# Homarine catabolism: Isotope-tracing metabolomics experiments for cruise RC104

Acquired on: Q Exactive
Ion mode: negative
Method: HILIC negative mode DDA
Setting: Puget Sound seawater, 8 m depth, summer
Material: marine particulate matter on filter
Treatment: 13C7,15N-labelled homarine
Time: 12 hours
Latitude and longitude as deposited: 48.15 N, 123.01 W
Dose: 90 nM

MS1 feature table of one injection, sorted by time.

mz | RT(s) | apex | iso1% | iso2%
241.895 | 1382 | 3.4e4 | - | -
61.017 | 1382 | 2.8e4 | - | -
194.952 | 1382 | 2.5e4 | - | -
61.008 | 1382 | 1.6e4 | - | -
291.881 | 1384 | 1.6e4 | - | -
344.851 | 1384 | 1.5e4 | - | -
142.962 | 1384 | 1.5e4 | - | -
132.983 | 1385 | 4.3e4 | - | -
294.877 | 1385 | 3.8e4 | - | -
174.965 | 1385 | 2.5e4 | - | -
160.964 | 1385 | 2.0e4 | - | -
380.853 | 1385 | 1.9e4 | - | -
61.003 | 1385 | 1.7e4 | - | -
131.060 | 1385 | 1.5e4 | - | -
148.014 | 1386 | 2.1e4 | - | -
229.073 | 1386 | 1.8e4 | - | -
163.070 | 1386 | 1.5e4 | - | -
110.036 | 1386 | 1.3e4 | - | -
61.115 | 1388 | 1.0e5 | - | -
188.954 | 1388 | 7.2e4 | - | -
232.896 | 1388 | 5.5e4 | - | -
282.870 | 1388 | 3.0e4 | - | -
146.096 | 1388 | 2.2e4 | - | -
249.896 | 1388 | 1.9e4 | - | -
90.932 | 1388 | 1.7e4 | - | -
134.981 | 1388 | 1.6e4 | - | -
212.124 | 1388 | 1.6e4 | - | -
244.903 | 1389 | 5.5e4 | - | -
152.983 | 1389 | 5.3e4 | - | -
249.884 | 1389 | 3.1e4 | - | -
206.952 | 1389 | 2.9e4 | - | -
253.902 | 1390 | 2.9e4 | - | -
61.002 | 1390 | 2.6e4 | - | -
256.911 | 1390 | 2.1e4 | - | -
76.990 | 1392 | 5.8e4 | - | -
211.280 | 1392 | 3.8e4 | - | -
149.962 | 1392 | 2.9e4 | - | -
163.025 | 1392 | 1.5e4 | - | -
204.077 | 1393 | 1.9e4 | - | -
219.052 | 1393 | 1.7e4 | - | -
108.032 | 1393 | 1.6e4 | - | -
158.055 | 1393 | 1.4e4 | - | -
164.939 | 1394 | 1.1e5 | - | -
212.055 | 1394 | 7.2e4 | - | -
314.881 | 1394 | 4.7e4 | - | -
61.016 | 1394 | 3.6e4 | - | -
286.888 | 1394 | 2.8e4 | - | -
277.889 | 1394 | 1.6e4 | - | -
61.003 | 1394 | 1.4e4 | - | -
274.881 | 1395 | 2.5e4 | - | -
244.903 | 1397 | 4.9e4 | - | -
212.133 | 1397 | 2.9e4 | - | -
238.907 | 1397 | 2.6e4 | - | -
190.081 | 1397 | 2.4e4 | - | -
235.904 | 1397 | 2.3e4 | - | -
109.014 | 1397 | 1.8e4 | - | -
134.960 | 1398 | 3.7e4 | - | -
290.866 | 1398 | 1.9e4 | - | -
103.039 | 1398 | 1.8e4 | - | -
150.049 | 1398 | 1.7e4 | - | -
248.079 | 1399 | 2.4e4 | - | -
110.036 | 1399 | 1.8e4 | - | -
75.993 | 1400 | 4.4e4 | - | -
119.043 | 1400 | 2.8e4 | - | -
138.913 | 1400 | 2.1e4 | - | -
255.900 | 1400 | 1.4e4 | - | -
302.865 | 1401 | 2.4e4 | - | -
61.026 | 1401 | 2.1e4 | - | -
188.093 | 1401 | 1.9e4 | - | -
327.863 | 1403 | 3.1e4 | - | -
206.057 | 1403 | 2.7e4 | - | -
123.066 | 1403 | 2.2e4 | - | -
241.907 | 1404 | 2.2e4 | - | -
100.022 | 1404 | 1.5e4 | - | -
212.017 | 1405 | 3.4e4 | - | -
132.030 | 1405 | 2.0e4 | - | -
240.089 | 1405 | 2.0e4 | - | -
184.062 | 1407 | 5.1e4 | - | -
260.079 | 1407 | 3.1e4 | - | -
93.019 | 1407 | 2.9e4 | - | -
61.006 | 1407 | 2.4e4 | - | -
117.029 | 1407 | 2.2e4 | - | -
215.993 | 1407 | 2.1e4 | - | -
145.024 | 1407 | 1.9e4 | - | -
61.021 | 1407 | 1.6e4 | - | -
156.040 | 1408 | 7.2e4 | - | -
184.036 | 1408 | 2.5e4 | - | -
227.068 | 1408 | 1.9e4 | - | -
255.233 | 1408 | 1.9e4 | - | -
227.916 | 1409 | 3.2e4 | - | -
147.038 | 1409 | 2.7e4 | - | -
114.038 | 1409 | 2.4e4 | - | -
94.012 | 1409 | 2.1e4 | - | -
182.027 | 1409 | 1.9e4 | - | -
256.084 | 1409 | 1.7e4 | - | -
347.859 | 1410 | 2.1e4 | - | -
285.111 | 1410 | 1.5e4 | - | -
132.039 | 1411 | 3.7e4 | - | -
297.886 | 1411 | 3.4e4 | - | -
285.878 | 1411 | 3.3e4 | - | -
229.073 | 1411 | 2.7e4 | - | -
243.100 | 1411 | 2.5e4 | - | -
110.071 | 1411 | 2.3e4 | - | -
186.067 | 1411 | 2.2e4 | - | -
80.013 | 1411 | 2.1e4 | - | -
239.078 | 1411 | 2.1e4 | - | -
202.062 | 1411 | 1.6e4 | - | -
111.038 | 1412 | 3.4e4 | - | -
61.016 | 1412 | 3.2e4 | - | -
388.834 | 1412 | 3.2e4 | - | -
167.065 | 1412 | 3.1e4 | - | -
183.067 | 1412 | 2.8e4 | - | -
262.094 | 1412 | 2.7e4 | - | -
196.062 | 1414 | 3.7e4 | - | -
346.877 | 1414 | 3.2e4 | - | -
151.038 | 1414 | 2.0e4 | - | -
235.904 | 1415 | 4.7e4 | - | -
106.016 | 1415 | 4.7e4 | - | -
82.016 | 1415 | 3.5e4 | - | -
155.035 | 1415 | 3.0e4 | - | -
194.068 | 1415 | 2.9e4 | - | -
138.913 | 1415 | 2.8e4 | - | -
64.005 | 1415 | 2.8e4 | - | -
157.025 | 1415 | 2.4e4 | - | -
215.068 | 1415 | 2.3e4 | - | -
75.019 | 1415 | 2.1e4 | - | -
193.036 | 1415 | 2.0e4 | - | -
119.060 | 1416 | 4.7e4 | - | -
146.046 | 1416 | 4.0e4 | - | -
106.048 | 1416 | 3.7e4 | - | -
229.084 | 1416 | 2.8e4 | - | -
113.023 | 1416 | 2.7e4 | - | -
358.856 | 1416 | 1.8e4 | - | -
169.025 | 1417 | 3.2e4 | - | -
274.094 | 1417 | 2.6e4 | - | -
157.011 | 1417 | 2.4e4 | - | -
259.095 | 1417 | 2.3e4 | - | -
132.030 | 1417 | 2.3e4 | - | -
288.887 | 1419 | 5.5e4 | - | -
255.901 | 1419 | 5.3e4 | - | -
308.883 | 1419 | 4.4e4 | - | -
247.912 | 1419 | 3.9e4 | - | -
117.029 | 1419 | 3.3e4 | - | -
300.894 | 1419 | 2.7e4 | - | -
280.898 | 1419 | 2.3e4 | - | -
212.094 | 1420 | 8.4e4 | - | -
439.844 | 1420 | 3.0e4 | - | -
216.052 | 1420 | 3.0e4 | - | -
149.082 | 1420 | 2.7e4 | - | -
224.067 | 1420 | 2.4e4 | - | -
162.030 | 1421 | 1.1e5 | - | -
241.084 | 1421 | 3.3e4 | - | -
341.869 | 1421 | 3.2e4 | - | -
151.033 | 1421 | 2.4e4 | - | -
211.280 | 1422 | 4.1e4 | - | -
162.049 | 1422 | 2.7e4 | - | -
606.780 | 1422 | 2.6e4 | - | -
190.081 | 1422 | 1.9e4 | - | -
214.073 | 1423 | 7.1e4 | - | -
500.815 | 1423 | 4.4e4 | - | -
195.088 | 1423 | 3.8e4 | - | -
107.060 | 1423 | 3.6e4 | - | -
210.078 | 1423 | 3.3e4 | - | -
112.058 | 1423 | 3.2e4 | - | -
67.001 | 1423 | 3.2e4 | - | -
130.050 | 1423 | 3.1e4 | - | -
450.841 | 1424 | 6.4e4 | - | -
99.007 | 1424 | 4.3e4 | - | -
336.889 | 1424 | 4.3e4 | - | -
356.885 | 1424 | 3.5e4 | - | -
260.079 | 1424 | 3.1e4 | - | -
202.062 | 1424 | 2.5e4 | - | -
150.049 | 1424 | 2.2e4 | - | -
117.029 | 1425 | 5.6e4 | - | -
83.032 | 1425 | 5.2e4 | - | -
93.019 | 1425 | 5.1e4 | - | -
151.014 | 1425 | 4.8e4 | - | -
110.036 | 1425 | 4.1e4 | - | -
129.055 | 1425 | 3.6e4 | - | -
101.981 | 1425 | 3.3e4 | - | -
161.054 | 1425 | 3.2e4 | - | -
229.073 | 1425 | 3.0e4 | - | -
247.083 | 1425 | 2.4e4 | - | -
149.071 | 1426 | 3.2e4 | - | -
145.024 | 1426 | 2.7e4 | - | -
121.014 | 1427 | 3.8e4 | - | -
160.964 | 1428 | 3.6e4 | - | -
158.071 | 1428 | 3.3e4 | - | -
101.982 | 1428 | 2.6e4 | - | -
106.016 | 1429 | 6.0e4 | - | -
204.088 | 1429 | 5.8e4 | - | -
122.071 | 1429 | 4.2e4 | - | -
131.045 | 1429 | 4.0e4 | - | -
162.041 | 1430 | 4.4e4 | - | -
108.008 | 1430 | 4.4e4 | - | -
141.049 | 1430 | 4.1e4 | - | -
124.027 | 1430 | 3.7e4 | - | -
204.077 | 1430 | 3.4e4 | - | -
185.056 | 1430 | 3.1e4 | - | -
124.059 | 1430 | 2.9e4 | - | -
259.095 | 1430 | 2.9e4 | - | -
61.036 | 1431 | 5.3e4 | - | -
94.011 | 1431 | 3.4e4 | - | -
124.998 | 1431 | 3.2e4 | - | -
119.043 | 1431 | 2.8e4 | - | -
203.093 | 1432 | 6.8e4 | - | -
139.061 | 1432 | 5.7e4 | - | -
80.000 | 1432 | 5.7e4 | - | -
140.054 | 1432 | 5.1e4 | - | -
179.045 | 1432 | 4.6e4 | - | -
147.019 | 1432 | 4.2e4 | - | -
120.032 | 1432 | 3.6e4 | - | -
104.034 | 1432 | 3.3e4 | - | -
155.056 | 1432 | 2.8e4 | - | -
193.036 | 1433 | 5.2e4 | - | -
64.005 | 1433 | 4.5e4 | - | -
93.019 | 1433 | 3.6e4 | - | -
151.038 | 1433 | 3.5e4 | - | -
134.044 | 1433 | 3.4e4 | - | -
184.007 | 1434 | 5.5e4 | - | -
201.041 | 1434 | 5.1e4 | - | -
157.025 | 1434 | 5.1e4 | - | -
125.054 | 1434 | 3.8e4 | - | -
685.775 | 1434 | 3.7e4 | - | -
212.055 | 1435 | 7.4e4 | - | -
230.104 | 1435 | 4.2e4 | - | -
165.049 | 1435 | 3.5e4 | - | -
200.957 | 1436 | 9.9e4 | - | -
115.029 | 1436 | 6.7e4 | - | -
246.099 | 1436 | 5.7e4 | - | -
100.991 | 1436 | 4.1e4 | - | -
152.082 | 1436 | 3.5e4 | - | -
134.984 | 1437 | 6.2e4 | - | -
226.073 | 1437 | 4.4e4 | - | -
418.866 | 1437 | 4.1e4 | - | -
231.088 | 1437 | 3.8e4 | - | -
120.027 | 1437 | 3.5e4 | - | -
133.059 | 1438 | 6.9e4 | - | -
61.016 | 1438 | 6.8e4 | - | -
124.003 | 1438 | 6.3e4 | - | -
184.072 | 1438 | 4.7e4 | - | -
148.062 | 1438 | 4.2e4 | - | -
158.056 | 1438 | 2.7e4 | - | -
178.073 | 1438 | 4.4e4 | - | -
106.048 | 1439 | 7.5e4 | - | -
106.016 | 1439 | 7.2e4 | - | -
148.014 | 1439 | 7.1e4 | - | -
223.083 | 1439 | 7.0e4 | - | -
174.078 | 1439 | 5.6e4 | - | -
164.065 | 1439 | 5.5e4 | - | -
791.739 | 1439 | 5.4e4 | - | -
97.011 | 1439 | 5.2e4 | - | -
124.027 | 1439 | 5.0e4 | - | -
125.046 | 1439 | 4.6e4 | - | -
244.906 | 1439 | 4.5e4 | - | -
151.070 | 1439 | 4.3e4 | - | -
175.025 | 1439 | 4.1e4 | - | -
219.088 | 1440 | 7.7e4 | - | -
204.052 | 1440 | 6.8e4 | - | -
312.901 | 1440 | 5.8e4 | - | -
248.079 | 1440 | 4.2e4 | - | -
196.935 | 1441 | 9.1e4 | - | -
208.072 | 1441 | 4.8e4 | - | -
101.982 | 1441 | 4.2e4 | - | -
108.038 | 1442 | 6.7e4 | - | -
174.041 | 1442 | 5.9e4 | - | -
186.051 | 1442 | 5.2e4 | - | -
100.022 | 1442 | 4.2e4 | - | -
108.044 | 1443 | 1.1e5 | - | -
128.009 | 1443 | 5.2e4 | - | -
134.972 | 1443 | 4.8e4 | - | -
172.051 | 1444 | 8.6e4 | - | -
61.998 | 1444 | 8.0e4 | - | -
118.013 | 1444 | 7.2e4 | - | -
215.009 | 1444 | 7.1e4 | - | -
236.079 | 1444 | 6.0e4 | - | -
155.056 | 1444 | 4.3e4 | - | -
244.084 | 1445 | 8.0e4 | - | -
99.005 | 1445 | 7.0e4 | - | -
332.901 | 1445 | 5.4e4 | - | -
109.022 | 1446 | 6.5e4 | - | -
191.093 | 1446 | 6.0e4 | - | -
211.062 | 1446 | 5.6e4 | - | -
181.036 | 1446 | 4.5e4 | - | -
142.040 | 1447 | 1.1e5 | - | -
114.030 | 1447 | 1.0e5 | - | -
135.067 | 1447 | 1.0e5 | - | -
198.051 | 1447 | 9.3e4 | - | -
144.019 | 1447 | 9.2e4 | - | -
188.046 | 1447 | 9.2e4 | - | -
230.068 | 1447 | 7.9e4 | - | -
77.013 | 1447 | 7.8e4 | - | -
130.050 | 1447 | 7.3e4 | - | -
82.016 | 1447 | 6.9e4 | - | -
161.082 | 1447 | 6.9e4 | - | -
158.046 | 1447 | 6.8e4 | - | -
84.044 | 1447 | 6.6e4 | - | -
126.066 | 1447 | 6.1e4 | - | -
174.030 | 1447 | 5.8e4 | - | -
269.958 | 1447 | 5.4e4 | - | -
165.066 | 1447 | 5.4e4 | - | -
183.040 | 1447 | 4.8e4 | - | -
157.061 | 1448 | 1.0e5 | - | -
118.003 | 1448 | 9.0e4 | - | -
84.021 | 1448 | 8.8e4 | - | -
117.029 | 1448 | 8.3e4 | - | -
199.062 | 1448 | 7.5e4 | - | -
143.035 | 1448 | 7.4e4 | - | -
185.046 | 1448 | 6.7e4 | - | -
576.802 | 1448 | 6.6e4 | - | -
87.027 | 1448 | 5.8e4 | - | -
90.990 | 1448 | 4.2e4 | - | -
61.017 | 1449 | 9.4e4 | - | -
159.040 | 1449 | 8.6e4 | - | -
92.049 | 1449 | 8.3e4 | - | -
119.060 | 1449 | 7.9e4 | - | -
372.893 | 1449 | 6.6e4 | - | -
178.025 | 1449 | 6.5e4 | - | -
75.019 | 1449 | 6.4e4 | - | -
237.063 | 1449 | 5.9e4 | - | -
158.955 | 1449 | 5.8e4 | - | -
233.068 | 1449 | 5.5e4 | - | -
195.088 | 1449 | 4.8e4 | - | -
95.060 | 1449 | 8.0e4 | - | -
163.025 | 1449 | 6.4e4 | - | -
139.061 | 1450 | 8.5e4 | - | -
418.866 | 1450 | 6.8e4 | - | -
112.022 | 1450 | 6.1e4 | - | -
381.879 | 1450 | 4.4e4 | - | -
266.929 | 1451 | 9.8e4 | - | -
146.979 | 1451 | 8.9e4 | - | -
97.011 | 1451 | 8.5e4 | - | -
197.067 | 1451 | 7.1e4 | - | -
164.977 | 1451 | 6.9e4 | - | -
100.022 | 1451 | 6.8e4 | - | -
216.089 | 1452 | 1.0e5 | - | -
238.913 | 1452 | 9.8e4 | - | -
112.984 | 1452 | 9.3e4 | - | -
161.035 | 1452 | 6.4e4 | - | -
71.024 | 1452 | 6.2e4 | - | -
124.022 | 1452 | 6.0e4 | - | -
121.027 | 1453 | 1.0e5 | - | -
96.044 | 1453 | 7.9e4 | - | -
87.027 | 1453 | 6.8e4 | - | -
390.379 | 1453 | 4.4e4 | - | -
172.062 | 1454 | 9.4e4 | - | -
66.017 | 1454 | 9.0e4 | - | -
556.805 | 1454 | 7.7e4 | - | -
184.072 | 1454 | 7.4e4 | - | -
178.025 | 1454 | 6.2e4 | - | -
206.068 | 1454 | 1.1e5 | - | -
80.013 | 1454 | 1.1e5 | - | -
220.084 | 1454 | 1.1e5 | - | -
235.083 | 1454 | 7.8e4 | - | -
223.083 | 1454 | 7.6e4 | - | -
119.035 | 1454 | 7.5e4 | - | -
352.894 | 1454 | 6.8e4 | - | -
162.921 | 1454 | 6.7e4 | - | -
206.056 | 1455 | 1.1e5 | - | -
153.066 | 1455 | 8.5e4 | - | -
83.032 | 1455 | 7.8e4 | - | -
233.068 | 1455 | 7.6e4 | - | -
877.707 | 1456 | 9.6e4 | - | -
107.037 | 1456 | 8.0e4 | - | -
103.002 | 1456 | 6.4e4 | - | -
160.062 | 1457 | 1.1e5 | - | -
192.077 | 1457 | 1.1e5 | - | -
132.029 | 1457 | 1.1e5 | - | -
336.889 | 1457 | 1.1e5 | - | -
219.052 | 1457 | 9.0e4 | - | -
85.028 | 1457 | 8.9e4 | - | -
500.815 | 1457 | 7.5e4 | - | -
250.920 | 1457 | 7.0e4 | - | -
61.004 | 1457 | 5.3e4 | - | -
115.039 | 1458 | 1.1e5 | - | -
112.022 | 1458 | 9.5e4 | - | -
208.072 | 1459 | 1.1e5 | - | -
683.815 | 1459 | 7.9e4 | - | -
134.972 | 1459 | 7.3e4 | - | -
451.877 | 1459 | 5.4e4 | - | -
201.041 | 1459 | 5.3e4 | - | -
112.027 | 1460 | 1.1e5 | - | -
363.886 | 1460 | 7.1e4 | - | -
147.019 | 1460 | 6.8e4 | - | -
230.068 | 1461 | 8.1e4 | - | -
409.867 | 1462 | 9.2e4 | - | -
99.008 | 1462 | 8.5e4 | - | -
84.044 | 1462 | 8.1e4 | - | -
109.985 | 1462 | 7.2e4 | - | -
524.868 | 1463 | 1.1e5 | - | -
348.894 | 1463 | 9.4e4 | - | -
61.998 | 1463 | 7.8e4 | - | -
138.038 | 1464 | 1.0e5 | - | -
157.122 | 1464 | 7.6e4 | - | -
157.025 | 1464 | 7.3e4 | - | -
174.030 | 1464 | 9.0e4 | - | -
162.997 | 1464 | 8.4e4 | - | -
61.014 | 1464 | 7.6e4 | - | -
503.824 | 1465 | 1.0e5 | - | -
556.805 | 1465 | 9.3e4 | - | -
